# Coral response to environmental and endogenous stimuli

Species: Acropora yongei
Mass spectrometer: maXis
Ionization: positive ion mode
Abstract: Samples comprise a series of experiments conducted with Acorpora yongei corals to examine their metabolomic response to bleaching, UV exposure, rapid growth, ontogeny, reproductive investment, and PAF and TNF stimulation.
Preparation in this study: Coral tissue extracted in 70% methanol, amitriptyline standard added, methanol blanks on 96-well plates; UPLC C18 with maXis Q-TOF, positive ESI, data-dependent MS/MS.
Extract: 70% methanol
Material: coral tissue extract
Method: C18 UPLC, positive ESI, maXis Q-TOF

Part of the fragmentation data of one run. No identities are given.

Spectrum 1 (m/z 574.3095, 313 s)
104.111 Th, 9
139.012 Th, 12
171.121 Th, 8
184.073 Th, 100
185.077 Th, 9
204.045 Th, 9
218.048 Th, 9
263.170 Th, 8
265.117 Th, 8
268.003 Th, 8
314.944 Th, 9
316.992 Th, 9
362.951 Th, 9
405.202 Th, 11
408.172 Th, 13
414.902 Th, 9
430.837 Th, 9
448.205 Th, 9
453.839 Th, 7
457.016 Th, 12
467.184 Th, 8
489.129 Th, 7
489.261 Th, 8
504.865 Th, 8
515.257 Th, 9
532.961 Th, 11
554.379 Th, 13
560.336 Th, 8

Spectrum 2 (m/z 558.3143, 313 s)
93.069 Th, 16
104.108 Th, 25
104.123 Th, 12
124.996 Th, 14
129.053 Th, 15
135.081 Th, 15
142.972 Th, 12
161.981 Th, 12
184.075 Th, 100
185.077 Th, 41
193.090 Th, 15
211.096 Th, 14
215.058 Th, 14
258.139 Th, 16
260.999 Th, 12
261.060 Th, 16
275.849 Th, 13
308.035 Th, 13
328.151 Th, 12
346.109 Th, 15
382.187 Th, 14
384.154 Th, 13
384.892 Th, 17
433.820 Th, 12
438.496 Th, 16
443.381 Th, 14
480.353 Th, 12
538.372 Th, 13

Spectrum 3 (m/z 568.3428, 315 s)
104.106 Th, 13
110.972 Th, 6
132.107 Th, 6
134.066 Th, 5
184.071 Th, 5
197.112 Th, 5
199.067 Th, 6
243.124 Th, 7
245.080 Th, 5
250.131 Th, 5
250.931 Th, 6
263.115 Th, 5
267.114 Th, 6
279.074 Th, 5
341.128 Th, 7
349.140 Th, 6
350.193 Th, 6
360.030 Th, 5
369.988 Th, 5
371.137 Th, 5
377.150 Th, 6
419.964 Th, 7
439.976 Th, 6
442.242 Th, 100
443.246 Th, 31
444.247 Th, 10
489.410 Th, 5
525.849 Th, 6

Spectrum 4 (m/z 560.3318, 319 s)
127.004 Th, 12
137.052 Th, 11
139.077 Th, 11
140.067 Th, 12
162.019 Th, 11
173.097 Th, 16
184.073 Th, 100
185.075 Th, 18
257.062 Th, 14
258.107 Th, 14
276.958 Th, 12
280.023 Th, 10
283.095 Th, 14
293.138 Th, 13
296.229 Th, 15
324.233 Th, 11
328.118 Th, 10
335.021 Th, 10
342.144 Th, 14
372.292 Th, 13
385.275 Th, 12
421.278 Th, 12
427.983 Th, 15
451.502 Th, 11
457.297 Th, 14
540.249 Th, 18
543.330 Th, 13
558.369 Th, 12

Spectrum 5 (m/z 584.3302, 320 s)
113.060 Th, 6
124.998 Th, 8
131.071 Th, 7
144.081 Th, 10
184.073 Th, 100
185.078 Th, 15
211.984 Th, 7
239.150 Th, 6
249.153 Th, 7
250.890 Th, 9
258.107 Th, 6
377.196 Th, 7
401.277 Th, 7
407.854 Th, 7
425.212 Th, 7
447.851 Th, 7
450.035 Th, 8
459.934 Th, 8
467.202 Th, 7
473.061 Th, 9
509.931 Th, 10
511.104 Th, 8
524.235 Th, 7
528.733 Th, 6
548.298 Th, 8
566.336 Th, 9
571.890 Th, 7
582.221 Th, 6

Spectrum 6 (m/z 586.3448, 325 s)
67.074 Th, 4
104.107 Th, 22
109.098 Th, 5
123.085 Th, 4
137.048 Th, 4
149.092 Th, 4
161.131 Th, 4
173.020 Th, 4
184.073 Th, 100
185.077 Th, 11
186.083 Th, 4
199.151 Th, 5
226.151 Th, 4
240.099 Th, 9
242.043 Th, 4
293.245 Th, 4
311.237 Th, 6
329.248 Th, 4
349.337 Th, 4
390.664 Th, 4
478.092 Th, 4
526.187 Th, 4
548.314 Th, 8
566.324 Th, 7
567.327 Th, 9
568.325 Th, 5
569.333 Th, 5
583.365 Th, 4

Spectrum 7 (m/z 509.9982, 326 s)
107.072 Th, 21
123.078 Th, 20
129.049 Th, 20
133.106 Th, 21
135.115 Th, 29
147.113 Th, 29
149.131 Th, 36
159.114 Th, 43
163.149 Th, 34
173.050 Th, 20
173.133 Th, 52
175.148 Th, 40
187.112 Th, 22
201.159 Th, 31
213.163 Th, 31
214.169 Th, 25
215.180 Th, 100
229.196 Th, 45
239.178 Th, 31
241.198 Th, 24
257.190 Th, 42
259.206 Th, 42
265.030 Th, 21
275.182 Th, 20
349.236 Th, 70
357.654 Th, 35
385.126 Th, 20
507.319 Th, 25

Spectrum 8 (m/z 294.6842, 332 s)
101.950 Th, 19
115.956 Th, 19
117.959 Th, 27
117.996 Th, 17
119.085 Th, 21
123.083 Th, 22
133.061 Th, 21
133.097 Th, 17
135.079 Th, 18
151.072 Th, 23
159.119 Th, 18
184.073 Th, 100
185.071 Th, 18
186.084 Th, 19
193.087 Th, 19
193.154 Th, 18
193.970 Th, 23
201.060 Th, 20
221.047 Th, 23
237.050 Th, 23
244.760 Th, 19
245.103 Th, 23
247.100 Th, 18
249.955 Th, 18
261.218 Th, 19
268.026 Th, 18
270.960 Th, 18
292.916 Th, 20

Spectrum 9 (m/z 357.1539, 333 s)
119.086 Th, 32
121.102 Th, 23
124.991 Th, 26
131.000 Th, 32
147.033 Th, 44
149.012 Th, 39
156.035 Th, 66
158.996 Th, 40
159.045 Th, 24
161.134 Th, 48
185.099 Th, 25
195.102 Th, 50
197.115 Th, 24
204.107 Th, 44
207.016 Th, 23
219.011 Th, 30
219.053 Th, 38
228.061 Th, 74
233.035 Th, 30
235.093 Th, 23
258.120 Th, 24
276.128 Th, 68
293.051 Th, 100
295.056 Th, 23
311.064 Th, 59
315.165 Th, 66
348.161 Th, 26
355.192 Th, 27

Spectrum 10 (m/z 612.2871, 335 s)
104.111 Th, 14
110.029 Th, 15
120.967 Th, 14
129.103 Th, 13
138.981 Th, 14
154.947 Th, 13
161.128 Th, 13
207.997 Th, 100
210.004 Th, 14
252.125 Th, 13
289.171 Th, 15
307.888 Th, 14
309.108 Th, 14
313.254 Th, 21
321.180 Th, 14
358.050 Th, 14
378.126 Th, 13
387.281 Th, 39
409.277 Th, 25
415.993 Th, 14
445.219 Th, 14
503.279 Th, 14
507.247 Th, 27
507.292 Th, 13
523.218 Th, 15
525.250 Th, 23
583.523 Th, 15
594.278 Th, 14

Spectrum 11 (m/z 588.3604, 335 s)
104.106 Th, 17
109.065 Th, 4
131.085 Th, 11
147.116 Th, 5
171.113 Th, 4
173.133 Th, 4
184.072 Th, 100
184.118 Th, 4
185.078 Th, 10
249.921 Th, 4
261.076 Th, 6
262.151 Th, 4
306.891 Th, 4
307.208 Th, 4
313.250 Th, 9
314.256 Th, 4
331.264 Th, 7
387.289 Th, 32
388.292 Th, 6
405.300 Th, 11
417.216 Th, 4
452.153 Th, 4
466.032 Th, 4
503.281 Th, 5
529.315 Th, 5
570.348 Th, 4
585.299 Th, 4
588.362 Th, 14

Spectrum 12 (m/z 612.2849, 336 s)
95.086 Th, 16
120.967 Th, 19
135.075 Th, 12
159.122 Th, 13
172.114 Th, 11
176.989 Th, 12
184.079 Th, 13
197.081 Th, 13
207.998 Th, 100
246.047 Th, 12
282.028 Th, 12
292.086 Th, 12
294.683 Th, 14
295.117 Th, 14
319.143 Th, 12
371.156 Th, 14
377.363 Th, 14
387.291 Th, 17
409.439 Th, 11
424.253 Th, 12
457.220 Th, 12
460.507 Th, 12
507.246 Th, 16
521.205 Th, 11
523.284 Th, 14
551.279 Th, 14
575.332 Th, 14
610.340 Th, 14
